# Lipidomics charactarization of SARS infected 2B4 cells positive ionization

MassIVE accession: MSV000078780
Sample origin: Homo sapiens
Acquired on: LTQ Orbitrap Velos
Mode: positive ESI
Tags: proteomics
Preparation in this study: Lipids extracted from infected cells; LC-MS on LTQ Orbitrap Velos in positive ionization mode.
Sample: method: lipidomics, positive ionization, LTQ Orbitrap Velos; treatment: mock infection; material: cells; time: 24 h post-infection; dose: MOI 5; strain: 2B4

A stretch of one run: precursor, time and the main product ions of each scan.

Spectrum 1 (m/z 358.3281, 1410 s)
M/Z | RelativeIntensity
87.075 | 3
115.127 | 3
246.168 | 2
266.290 | 4
270.240 | 11
271.145 | 2
284.215 | 4
298.292 | 47
299.292 | 3
301.232 | 11
302.186 | 100
303.050 | 4
312.335 | 3
330.308 | 2
340.269 | 28
341.271 | 8

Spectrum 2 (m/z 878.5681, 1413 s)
M/Z | RelativeIntensity
123.072 | 5
126.862 | 4
136.016 | 5
142.189 | 5
149.952 | 4
160.125 | 5
184.072 | 100
244.079 | 6
273.077 | 5
286.991 | 7
336.324 | 6
347.378 | 6
406.710 | 5
415.171 | 18
449.172 | 5
471.233 | 14
473.452 | 5
527.299 | 17
531.938 | 5
638.874 | 5
648.769 | 6
773.334 | 6
867.807 | 5

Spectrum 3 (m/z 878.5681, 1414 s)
M/Z | RelativeIntensity
283.103 | 2
527.333 | 8
583.408 | 4
619.603 | 3
637.352 | 8
675.379 | 7
693.336 | 51
731.444 | 30
749.393 | 100
750.019 | 3
787.552 | 12
805.496 | 12
843.579 | 9
860.673 | 11
861.708 | 5

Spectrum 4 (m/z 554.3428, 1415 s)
M/Z | RelativeIntensity
169.101 | 2
270.253 | 10
288.280 | 2
295.142 | 30
304.316 | 6
344.196 | 9
372.192 | 5
413.249 | 5
481.230 | 2
498.383 | 6
536.348 | 14
537.317 | 100

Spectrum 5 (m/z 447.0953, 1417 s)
M/Z | RelativeIntensity
95.085 | 4
109.100 | 4
119.085 | 3
120.965 | 3
121.100 | 3
123.043 | 3
135.079 | 34
173.095 | 3
176.991 | 21
177.994 | 3
185.152 | 6
186.156 | 5
187.157 | 2
191.105 | 5
193.069 | 5
247.203 | 28
270.277 | 4
288.287 | 3
292.296 | 4
297.278 | 11
298.307 | 4
321.158 | 2
333.277 | 3
335.175 | 8
345.236 | 32
346.240 | 100
347.243 | 9
359.254 | 4
373.268 | 7
390.223 | 12
391.235 | 20
411.311 | 4
416.316 | 14
417.323 | 3
428.318 | 10
429.327 | 3

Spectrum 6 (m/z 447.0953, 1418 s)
M/Z | RelativeIntensity
135.014 | 5
177.033 | 8
185.130 | 5
186.109 | 4
187.146 | 4
226.152 | 13
227.126 | 5
247.150 | 15
283.241 | 14
288.327 | 7
289.272 | 8
294.313 | 7
297.237 | 59
305.165 | 10
332.224 | 5
333.194 | 8
335.150 | 7
345.227 | 16
346.214 | 56
347.238 | 10
359.315 | 4
371.326 | 4
373.312 | 15
374.349 | 4
386.267 | 6
389.302 | 11
390.194 | 22
391.197 | 88
401.296 | 13
405.343 | 5
411.354 | 10
416.264 | 11
428.386 | 39
429.284 | 100
430.323 | 18
431.081 | 47

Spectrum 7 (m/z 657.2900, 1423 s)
M/Z | RelativeIntensity
283.312 | 3
594.368 | 3
600.484 | 4
601.414 | 5
622.210 | 11
638.666 | 5
639.689 | 37
640.326 | 100
641.027 | 3

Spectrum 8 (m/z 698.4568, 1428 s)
M/Z | RelativeIntensity
284.229 | 8
518.497 | 21
520.650 | 2
536.553 | 8
564.482 | 3
569.305 | 5
600.517 | 5
607.408 | 11
625.338 | 100
626.080 | 3
638.552 | 3
642.406 | 2
663.419 | 8
668.480 | 4
680.446 | 18
681.447 | 62

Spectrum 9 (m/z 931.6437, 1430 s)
M/Z | RelativeIntensity
219.118 | 9
221.086 | 4
259.148 | 4
261.198 | 8
282.891 | 7
286.976 | 22
346.282 | 3
448.344 | 4
466.315 | 100
467.241 | 3
568.449 | 3
599.311 | 8
637.475 | 3
639.468 | 4
645.545 | 3
647.323 | 6
649.510 | 4
655.402 | 24
657.421 | 3
671.485 | 89
673.717 | 3
689.594 | 10
693.440 | 4
713.478 | 22
725.658 | 3
746.697 | 3
763.237 | 4
854.833 | 4
875.557 | 12
876.592 | 3
885.578 | 4
895.632 | 7
901.604 | 5
903.608 | 5
913.655 | 38
914.800 | 9

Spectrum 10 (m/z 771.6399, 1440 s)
M/Z | RelativeIntensity
184.026 | 51
194.973 | 6
313.314 | 7
364.246 | 17
365.349 | 7
407.279 | 17
408.299 | 17
431.273 | 13
432.348 | 19
433.334 | 34
434.243 | 7
435.403 | 6
459.294 | 27
460.321 | 16
461.279 | 22
586.574 | 12
599.462 | 17
603.650 | 8
612.716 | 6
617.476 | 9
630.668 | 20
631.577 | 6
637.498 | 12
638.671 | 6
673.605 | 21
674.623 | 8
684.758 | 8
701.486 | 6
711.425 | 6
712.740 | 7
715.399 | 7
735.568 | 17
736.587 | 15
741.508 | 7
753.560 | 100
754.597 | 66

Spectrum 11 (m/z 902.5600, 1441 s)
M/Z | RelativeIntensity
183.999 | 4
350.211 | 4
422.082 | 3
482.183 | 4
564.534 | 3
578.384 | 4
580.382 | 6
624.721 | 4
642.608 | 19
643.464 | 3
646.667 | 10
656.458 | 3
665.548 | 3
672.757 | 6
681.604 | 5
717.690 | 10
744.614 | 5
750.342 | 5
754.631 | 5
779.520 | 4
780.370 | 3
781.298 | 4
784.688 | 3
796.865 | 4
804.407 | 4
815.560 | 4
817.546 | 6
826.526 | 8
842.677 | 8
846.496 | 8
854.844 | 3
858.748 | 4
866.522 | 16
884.594 | 100
885.517 | 57
897.136 | 4

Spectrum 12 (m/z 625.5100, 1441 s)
M/Z | RelativeIntensity
128.999 | 5
141.008 | 7
143.022 | 4
145.099 | 4
157.083 | 4
169.031 | 5
171.073 | 6
173.043 | 5
183.051 | 4
185.081 | 5
199.079 | 6
201.204 | 5
211.078 | 4
237.089 | 5
239.161 | 7
240.159 | 6
281.105 | 30
282.115 | 10
293.168 | 7
294.176 | 4
312.260 | 4
313.244 | 30
314.248 | 34
315.257 | 12
332.285 | 6
337.166 | 100
338.171 | 44
339.271 | 22
341.299 | 15
367.242 | 5
368.320 | 9
369.247 | 7
414.257 | 5
569.401 | 4
607.462 | 8
625.503 | 65

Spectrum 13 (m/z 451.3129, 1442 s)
M/Z | RelativeIntensity
233.101 | 1
288.302 | 1
293.217 | 1
299.167 | 1
339.198 | 1
351.185 | 10
352.313 | 1
353.274 | 1
367.234 | 1
368.176 | 1
369.178 | 3
380.338 | 1
381.178 | 6
382.229 | 1
394.277 | 2
395.236 | 5
413.312 | 2
414.329 | 1
415.305 | 14
416.256 | 1
421.236 | 2
422.285 | 1
423.281 | 1
432.404 | 1
433.333 | 7
434.368 | 2
451.313 | 100

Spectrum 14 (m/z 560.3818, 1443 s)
M/Z | RelativeIntensity
177.080 | 17
221.206 | 2
227.150 | 5
239.127 | 2
251.143 | 3
288.306 | 3
315.177 | 3
361.318 | 3
395.222 | 4
396.238 | 5
403.292 | 4
417.134 | 6
419.355 | 18
426.482 | 3
429.717 | 3
446.335 | 3
455.479 | 2
458.302 | 3
469.156 | 3
471.222 | 8
474.449 | 2
486.312 | 7
490.388 | 2
491.400 | 3
503.359 | 2
504.298 | 50
514.474 | 6
516.419 | 2
522.071 | 4
524.304 | 6
525.356 | 8
532.405 | 2
533.519 | 3
542.332 | 100
543.353 | 58
552.051 | 3

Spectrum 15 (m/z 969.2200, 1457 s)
M/Z | RelativeIntensity
340.012 | 6
341.032 | 2
594.227 | 35
595.234 | 100
612.285 | 4
613.230 | 13
952.283 | 10

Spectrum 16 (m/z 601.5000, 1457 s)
M/Z | RelativeIntensity
203.130 | 3
204.151 | 3
269.197 | 5
270.197 | 9
271.185 | 5
313.253 | 56
314.247 | 100
315.252 | 58
344.242 | 2
345.240 | 2
368.248 | 2
545.274 | 2
583.453 | 2

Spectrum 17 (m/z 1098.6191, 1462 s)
M/Z | RelativeIntensity
265.205 | 2
289.124 | 14
475.225 | 2
493.305 | 2
549.339 | 34
573.381 | 8
741.391 | 3
777.491 | 4
793.447 | 7
833.478 | 100
857.456 | 37
909.524 | 7
965.655 | 4
983.553 | 11
1081.654 | 11

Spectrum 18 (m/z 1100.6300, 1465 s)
M/Z | RelativeIntensity
265.191 | 4
289.164 | 12
290.128 | 9
291.141 | 3
302.307 | 2
327.214 | 3
549.339 | 14
550.321 | 31
551.321 | 17
573.440 | 6
574.443 | 7
575.378 | 5
609.937 | 3
760.521 | 2
761.504 | 3
778.512 | 3
779.581 | 6
794.474 | 6
795.554 | 7
833.453 | 13
834.494 | 53
835.497 | 100
836.477 | 3
857.494 | 6
858.540 | 23
859.485 | 37
910.338 | 4
911.467 | 11
967.578 | 4
985.591 | 15
1027.578 | 3
1065.671 | 3
1082.883 | 7
1083.753 | 16

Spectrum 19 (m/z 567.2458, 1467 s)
M/Z | RelativeIntensity
211.140 | 19
279.104 | 3
321.975 | 16
497.387 | 2
548.752 | 3
550.177 | 100

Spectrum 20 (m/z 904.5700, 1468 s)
M/Z | RelativeIntensity
184.007 | 4
286.935 | 55
287.963 | 10
517.558 | 4
599.519 | 4
624.804 | 4
625.789 | 4
635.539 | 4
644.605 | 12
646.535 | 6
648.637 | 4
657.728 | 4
672.623 | 3
686.329 | 6
692.355 | 4
704.541 | 4
705.761 | 5
708.597 | 7
710.555 | 3
722.547 | 4
789.530 | 4
804.672 | 4
819.650 | 6
831.191 | 4
844.532 | 5
845.658 | 6
848.383 | 11
858.113 | 3
868.661 | 8
869.867 | 5
872.253 | 4
874.923 | 7
875.590 | 6
886.579 | 100
887.623 | 29
888.885 | 5

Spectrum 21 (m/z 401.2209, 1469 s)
M/Z | RelativeIntensity
289.128 | 2
345.151 | 100
383.297 | 9

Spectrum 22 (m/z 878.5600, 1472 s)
M/Z | RelativeIntensity
184.008 | 15
286.947 | 7
492.373 | 5
510.421 | 37
593.843 | 6
594.503 | 30
599.523 | 5
600.580 | 4
605.551 | 3
618.515 | 9
619.557 | 4
621.531 | 7
622.584 | 4
623.400 | 3
637.403 | 3
640.414 | 10
641.502 | 4
654.501 | 4
693.518 | 10
712.482 | 25
731.443 | 4
737.626 | 4
748.315 | 8
749.444 | 10
777.397 | 3
791.008 | 5
818.487 | 3
832.503 | 4
834.689 | 5
842.581 | 12
843.592 | 9
844.533 | 11
850.569 | 7
860.545 | 100
861.501 | 22
862.948 | 3

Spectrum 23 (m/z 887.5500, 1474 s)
M/Z | RelativeIntensity
109.100 | 4
184.072 | 100
208.982 | 5
262.329 | 4
266.898 | 4
283.016 | 13
314.277 | 8
316.766 | 4
340.291 | 7
343.262 | 4
369.277 | 10
370.278 | 12
371.282 | 7
380.100 | 5
462.951 | 4
526.060 | 4
570.623 | 4
598.586 | 4
605.540 | 5
627.521 | 23
811.644 | 4
862.300 | 5
866.452 | 4

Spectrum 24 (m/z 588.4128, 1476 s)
M/Z | RelativeIntensity
132.062 | 100
270.290 | 3
313.234 | 7
314.293 | 4
320.118 | 2
341.355 | 5
342.278 | 3
392.282 | 11
425.374 | 2
475.345 | 2
532.465 | 10
544.437 | 3
552.292 | 2
553.304 | 6
570.446 | 19
571.386 | 30

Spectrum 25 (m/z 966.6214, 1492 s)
M/Z | RelativeIntensity
259.142 | 20
471.314 | 8
489.229 | 20
527.287 | 30
545.299 | 49
581.407 | 5
583.386 | 10
601.361 | 6
637.534 | 10
639.558 | 26
671.555 | 6
707.493 | 10
725.347 | 22
729.452 | 9
747.455 | 23
763.408 | 52
780.580 | 6
781.498 | 66
785.491 | 38
801.561 | 7
803.499 | 49
819.484 | 100
837.491 | 90
841.576 | 75
857.786 | 6
859.466 | 48
875.677 | 49
893.544 | 19
897.706 | 92
903.678 | 10
915.633 | 22
922.675 | 8
930.478 | 7
931.595 | 78
948.658 | 23
949.649 | 14

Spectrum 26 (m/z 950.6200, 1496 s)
M/Z | RelativeIntensity
363.254 | 8
364.151 | 5
417.348 | 6
419.222 | 9
420.262 | 6
475.373 | 13
476.386 | 22
601.510 | 6
623.414 | 6
681.364 | 6
690.516 | 29
708.397 | 6
709.469 | 10
747.513 | 12
764.425 | 5
765.431 | 18
768.727 | 5
803.508 | 10
807.582 | 14
820.534 | 8
821.541 | 46
849.538 | 5
859.605 | 9
865.651 | 5
875.675 | 6
877.477 | 6
889.691 | 6
890.748 | 31
894.827 | 9
897.595 | 10
914.992 | 9
915.775 | 23
920.847 | 6
932.572 | 53
933.816 | 100
942.573 | 10

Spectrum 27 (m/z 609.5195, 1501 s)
M/Z | RelativeIntensity
141.041 | 11
155.085 | 17
169.088 | 15
173.068 | 7
175.125 | 5
183.110 | 10
199.023 | 5
201.175 | 6
209.062 | 6
211.131 | 7
213.139 | 6
225.185 | 37
239.202 | 5
263.213 | 21
265.170 | 6
281.206 | 100
285.155 | 8
293.189 | 19
298.275 | 6
299.222 | 5
311.217 | 9
321.157 | 47
322.168 | 25
325.193 | 5
353.277 | 6
355.025 | 22
367.234 | 14
369.244 | 18
497.225 | 7
535.218 | 8
553.319 | 40
573.337 | 21
574.381 | 5
590.757 | 6
591.462 | 39
592.421 | 21

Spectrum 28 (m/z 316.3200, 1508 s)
M/Z | RelativeIntensity
260.168 | 3
270.229 | 6
296.273 | 9
297.284 | 81
298.289 | 100

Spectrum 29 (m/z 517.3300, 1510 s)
M/Z | RelativeIntensity
347.139 | 4
348.141 | 16
349.143 | 18
403.200 | 8
404.203 | 60
405.206 | 100
460.266 | 9
461.269 | 39
517.331 | 4

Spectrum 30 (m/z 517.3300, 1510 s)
M/Z | RelativeIntensity
404.211 | 7
405.205 | 6
459.334 | 13
460.307 | 98
461.236 | 100
461.854 | 6

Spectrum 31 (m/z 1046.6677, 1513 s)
M/Z | RelativeIntensity
272.165 | 14
282.245 | 9
300.198 | 16
395.269 | 13
464.129 | 10
493.412 | 12
513.343 | 11
573.523 | 10
587.615 | 16
591.217 | 13
627.708 | 14
647.564 | 14
662.647 | 12
708.550 | 15
710.301 | 14
766.612 | 10
805.343 | 19
808.467 | 9
821.514 | 12
833.388 | 16
836.593 | 12
839.576 | 13
861.633 | 11
871.364 | 15
873.292 | 13
891.699 | 14
892.624 | 13
955.797 | 14
962.712 | 17
986.171 | 13
990.578 | 12
1000.517 | 12
1001.887 | 47
1011.454 | 45
1028.575 | 100
1029.666 | 30

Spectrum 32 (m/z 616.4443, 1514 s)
M/Z | RelativeIntensity
253.164 | 5
269.306 | 5
270.282 | 14
277.268 | 7
288.227 | 6
291.301 | 5
298.354 | 9
321.268 | 5
327.244 | 46
328.230 | 100
329.257 | 100
330.239 | 24
332.332 | 7
339.311 | 5
341.381 | 18
342.383 | 14
362.173 | 5
395.260 | 5
439.334 | 5
475.419 | 6
481.469 | 5
515.421 | 22
529.059 | 7
542.391 | 7
543.463 | 6
556.473 | 6
559.420 | 11
560.379 | 23
570.496 | 6
573.469 | 10
579.614 | 5
580.374 | 16
581.388 | 28
598.256 | 96
599.363 | 60
607.632 | 60

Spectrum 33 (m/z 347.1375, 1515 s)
M/Z | RelativeIntensity
197.035 | 21
215.045 | 5
291.076 | 100
347.138 | 43

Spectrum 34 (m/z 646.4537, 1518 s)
M/Z | RelativeIntensity
132.056 | 74
184.096 | 10
298.323 | 6
305.251 | 8
341.160 | 12
380.201 | 6
384.355 | 9
392.170 | 9
405.276 | 6
424.246 | 9
437.404 | 15
476.557 | 6
478.466 | 7
480.936 | 6
483.506 | 7
503.386 | 12
505.566 | 18
534.603 | 6
565.237 | 8
566.302 | 7
572.194 | 8
573.442 | 9
586.520 | 15
587.419 | 7
590.334 | 80
591.406 | 9
600.462 | 9
602.427 | 11
610.411 | 11
611.205 | 12
612.203 | 6
627.535 | 14
628.489 | 100
629.411 | 85
630.343 | 6
637.906 | 16

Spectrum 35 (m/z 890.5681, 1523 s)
M/Z | RelativeIntensity
282.958 | 4
287.101 | 10
288.023 | 3
411.305 | 4
477.268 | 3
499.222 | 4
505.157 | 20
506.281 | 11
507.332 | 3
547.522 | 5
548.659 | 11
566.578 | 5
599.656 | 5
606.541 | 5
609.568 | 24
611.489 | 4
622.425 | 4
628.557 | 7
629.656 | 10
630.629 | 7
631.551 | 17
649.419 | 6
650.323 | 3
705.596 | 17
743.421 | 4
749.547 | 3
761.290 | 5
817.545 | 4
834.544 | 7
854.591 | 9
855.545 | 6
860.675 | 4
861.674 | 4
872.605 | 100
873.479 | 25
874.119 | 3

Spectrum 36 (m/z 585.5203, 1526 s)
M/Z | RelativeIntensity
130.980 | 7
141.080 | 4
145.015 | 5
155.100 | 5
157.025 | 7
159.035 | 5
161.057 | 4
169.136 | 5
171.059 | 8
173.073 | 4
175.123 | 3
185.086 | 7
187.063 | 7
189.150 | 4
199.145 | 7
201.101 | 7
203.123 | 32
213.103 | 6
225.160 | 9
227.100 | 5
241.175 | 5
263.227 | 6
269.179 | 100
271.201 | 16
281.202 | 35
287.178 | 21
297.127 | 10
298.292 | 13
299.256 | 19
343.208 | 6
345.236 | 5
353.262 | 12
395.365 | 3
421.398 | 5
529.315 | 8
567.425 | 9

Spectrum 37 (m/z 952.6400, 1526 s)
M/Z | RelativeIntensity
692.549 | 3
710.455 | 8
711.424 | 11
748.560 | 5
749.526 | 7
765.852 | 7
766.532 | 24
767.424 | 66
804.486 | 5
805.533 | 22
821.527 | 3
822.558 | 34
823.493 | 100
824.286 | 3
860.731 | 3
861.651 | 6
878.913 | 5
879.659 | 12
917.653 | 15
934.470 | 3

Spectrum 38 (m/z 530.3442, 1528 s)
M/Z | RelativeIntensity
121.992 | 3
270.283 | 4
271.185 | 3
389.234 | 12
408.268 | 5
409.293 | 8
417.167 | 2
418.245 | 3
419.155 | 3
456.275 | 3
457.221 | 3
473.264 | 41
474.272 | 63
475.235 | 24
484.282 | 2
495.387 | 2
511.436 | 6
512.401 | 27
513.310 | 100

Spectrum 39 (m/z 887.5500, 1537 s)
M/Z | RelativeIntensity
95.084 | 6
98.923 | 5
115.074 | 9
184.072 | 100
185.074 | 7
215.181 | 6
227.013 | 5
265.117 | 6
273.009 | 6
283.016 | 15
297.253 | 9
313.271 | 30
315.265 | 21
371.291 | 30
399.472 | 5
402.968 | 5
627.531 | 15
632.079 | 5
636.226 | 5
827.144 | 5

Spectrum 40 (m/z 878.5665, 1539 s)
M/Z | RelativeIntensity
184.016 | 15
301.006 | 3
550.325 | 12
568.336 | 100
569.345 | 3
570.442 | 6
579.624 | 6
594.435 | 13
603.615 | 4
604.459 | 3
605.561 | 3
618.565 | 4
637.441 | 2
640.480 | 8
641.627 | 2
646.303 | 3
647.469 | 3
679.614 | 5
693.629 | 11
712.421 | 8
737.590 | 3
749.382 | 4
791.291 | 5
805.279 | 3
806.638 | 4
818.610 | 6
819.596 | 4
822.521 | 6
834.649 | 8
835.639 | 4
842.660 | 7
843.665 | 11
844.727 | 3
860.579 | 95
861.590 | 23
862.760 | 3
